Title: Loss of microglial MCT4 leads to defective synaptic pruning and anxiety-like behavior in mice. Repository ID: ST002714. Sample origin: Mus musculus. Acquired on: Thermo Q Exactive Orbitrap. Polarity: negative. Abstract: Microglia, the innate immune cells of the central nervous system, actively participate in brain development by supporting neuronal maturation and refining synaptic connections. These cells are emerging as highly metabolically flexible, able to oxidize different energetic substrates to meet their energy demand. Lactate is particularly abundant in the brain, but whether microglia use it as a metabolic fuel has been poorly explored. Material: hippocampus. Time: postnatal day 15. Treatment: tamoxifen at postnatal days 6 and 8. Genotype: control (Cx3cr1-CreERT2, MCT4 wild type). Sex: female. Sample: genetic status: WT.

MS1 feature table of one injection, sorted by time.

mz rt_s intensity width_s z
164.977 45 8.8e4 2 -
350.870 45 8.5e4 1 -
138.940 45 7.1e4 1 -
270.942 45 5.8e4 2 -
134.972 45 5.3e4 2 -
416.841 45 5.1e4 1 -
182.988 45 4.6e4 2 -
150.961 45 3.3e4 2 -
138.998 45 3.2e4 2 -
164.956 45 3.1e4 3 -
216.928 45 2.9e4 2 -
185.090 45 2.6e4 3 -
222.014 45 1.9e4 4 -
256.996 45 1.5e4 2 -
134.924 45 1.5e4 2 -
223.993 45 1.4e4 2 -
326.851 45 9.4e4 2 -
286.916 45 9.0e4 2 -
176.983 45 8.7e4 4 -
166.935 45 7.9e4 2 -
272.901 45 7.9e4 1 -
302.890 45 7.6e4 2 -
178.972 45 5.7e4 4 -
218.949 45 5.4e4 2 -
236.861 45 5.2e4 2 -
152.977 45 4.6e4 3 -
194.906 45 4.6e4 3 -
130.974 45 4.0e4 2 -
272.958 45 3.8e4 2 -
72.968 45 3.3e4 2 -
86.984 45 2.6e4 2 -
214.939 45 2.3e4 2 -
95.984 45 1.3e4 2 -
236.918 46 1.0e5 2 -
234.923 46 9.1e4 2 -
288.932 46 8.1e4 2 -
288.875 46 7.2e4 2 -
302.948 46 7.0e4 3 -
304.906 46 6.8e4 2 -
250.897 46 5.6e4 2 -
332.901 46 4.5e4 2 -
370.878 46 4.4e4 2 -
316.927 46 4.2e4 3 -
274.916 46 4.2e4 2 -
384.893 46 3.7e4 2 -
286.974 46 3.7e4 3 -
304.849 46 3.7e4 2 -
314.969 46 3.2e4 3 -
368.919 46 3.2e4 2 -
354.904 46 2.8e4 2 -
370.935 46 2.8e4 3 -
290.890 46 2.7e4 2 -
386.851 46 2.7e4 2 -
318.864 46 2.7e4 2 -
372.893 46 2.4e4 2 -
300.953 46 2.0e4 2 -
182.967 46 9.5e4 7 -
330.943 46 8.2e4 3 -
318.921 46 6.9e4 3 -
386.909 46 4.1e4 2 -
328.984 46 3.8e4 3 -
400.925 46 3.1e4 3 -
468.911 46 2.6e4 3 -
384.951 46 2.5e4 2 -
414.904 46 2.2e4 3 -
398.930 46 1.9e4 2 -
159.113 46 9.5e3 3 -
346.974 46 9.9e4 3 -
227.101 46 9.8e4 3 -
442.935 46 7.5e4 3 -
213.085 46 6.7e4 3 -
248.996 46 6.4e4 3 -
444.893 46 5.7e4 4 -
428.919 46 5.6e4 3 -
345.015 46 5.2e4 3 -
426.961 46 4.6e4 2 -
510.922 46 4.3e4 3 -
331.000 46 4.1e4 3 -
428.977 46 4.0e4 3 -
412.945 46 3.5e4 3 -
332.959 46 3.3e4 3 -
280.927 46 3.3e4 5 -
416.899 46 3.2e4 5 -
250.955 46 3.2e4 3 -
229.059 46 3.2e4 3 -
592.925 46 2.6e4 2 -
484.886 46 2.5e4 3 -
430.935 46 2.4e4 3 -
512.881 46 2.3e4 4 -
299.006 46 2.2e4 6 -
482.927 46 2.1e4 2 -
498.902 46 2.1e4 3 -
171.027 46 2.0e4 4 -
496.907 46 1.9e4 2 -
566.889 46 1.8e4 2 -
212.090 46 1.8e4 7 -
348.915 46 1.6e4 4 -
582.864 46 1.5e4 3 -
494.947 46 1.5e4 2 -
552.874 46 1.1e4 3 -
295.964 46 1.0e4 2 -
458.966 47 9.2e4 3 -
292.966 47 7.5e4 4 -
387.026 47 6.9e4 2 -
444.951 47 6.7e4 3 -
526.897 47 5.3e4 3 -
210.962 47 5.2e4 4 -
608.900 47 5.2e4 2 -
373.010 47 4.9e4 3 -
276.992 47 4.7e4 4 -
442.992 47 4.4e4 3 -
524.938 47 4.3e4 3 -
374.969 47 4.3e4 3 -
243.075 47 3.7e4 4 -
348.932 47 3.5e4 5 -
296.958 47 2.9e4 4 -
240.973 47 2.8e4 5 -
127.995 47 2.7e4 3 -
580.905 47 2.3e4 2 -
364.945 47 2.2e4 3 -
526.954 47 2.1e4 2 -
113.992 47 2.0e4 3 -
596.880 47 2.0e4 3 -
508.964 47 2.0e4 2 -
280.984 47 1.8e4 3 -
594.884 47 1.8e4 2 -
82.002 47 1.6e4 3 -
298.931 47 1.5e4 4 -
358.995 47 1.4e4 2 -
255.107 47 1.3e4 3 -
446.892 47 1.2e4 3 -
486.961 47 8.0e4 3 -
460.925 47 7.7e4 3 -
458.909 47 6.8e4 4 -
540.912 47 6.3e4 3 -
614.928 47 6.3e4 2 -
390.943 47 6.2e4 3 -
485.003 47 5.7e4 2 -
638.889 47 4.9e4 3 -
584.938 47 4.9e4 2 -
624.873 47 4.8e4 3 -
556.886 47 4.6e4 3 -
470.987 47 4.0e4 2 -
582.980 47 4.0e4 2 -
488.920 47 3.8e4 3 -
622.915 47 3.7e4 3 -
600.912 47 3.7e4 2 -
472.945 47 2.9e4 2 -
556.943 47 2.9e4 3 -
568.964 47 2.8e4 2 -
706.875 47 2.7e4 2 -
720.892 47 2.7e4 2 -
606.941 47 2.5e4 2 -
570.922 47 2.2e4 2 -
504.932 47 2.2e4 2 -
476.937 47 2.2e4 3 -
610.857 47 2.2e4 3 -
540.969 47 2.2e4 2 -
542.929 47 2.1e4 2 -
680.957 47 2.1e4 2 -
682.914 47 2.1e4 2 -
722.847 47 2.0e4 2 -
690.902 47 1.9e4 2 -
492.912 47 1.9e4 2 -
704.919 47 1.9e4 2 -
502.975 47 1.8e4 2 -
648.834 47 1.7e4 2 -
692.860 47 1.6e4 2 -
514.876 47 1.5e4 3 -
694.858 47 1.4e4 2 -
221.984 47 1.3e4 2 -
626.873 47 1.3e4 2 -
646.876 47 9.7e3 2 -
710.832 47 9.4e3 2 -
502.935 48 8.8e4 3 -
598.954 48 5.5e4 2 -
654.863 48 4.3e4 3 -
630.901 48 2.8e4 2 -
736.866 48 2.5e4 2 -
572.918 48 2.5e4 2 -
696.931 48 2.3e4 2 -
616.885 48 1.7e4 3 -
738.823 48 1.6e4 2 -
712.905 48 1.6e4 2 -
820.828 48 1.3e4 2 -
450.922 48 8.2e4 3 -
532.925 48 7.3e4 2 -
452.920 48 2.3e4 2 -
534.923 48 1.8e4 2 -
240.952 48 9.8e4 3 -
310.934 48 9.1e4 4 -
490.914 48 7.5e4 3 -
408.911 48 6.6e4 3 -
308.940 48 6.5e4 4 -
518.909 48 6.1e4 3 -
436.906 48 5.5e4 3 -
406.917 48 5.4e4 3 -
476.898 48 5.2e4 3 -
324.953 48 4.8e4 3 -
542.871 48 4.7e4 4 -
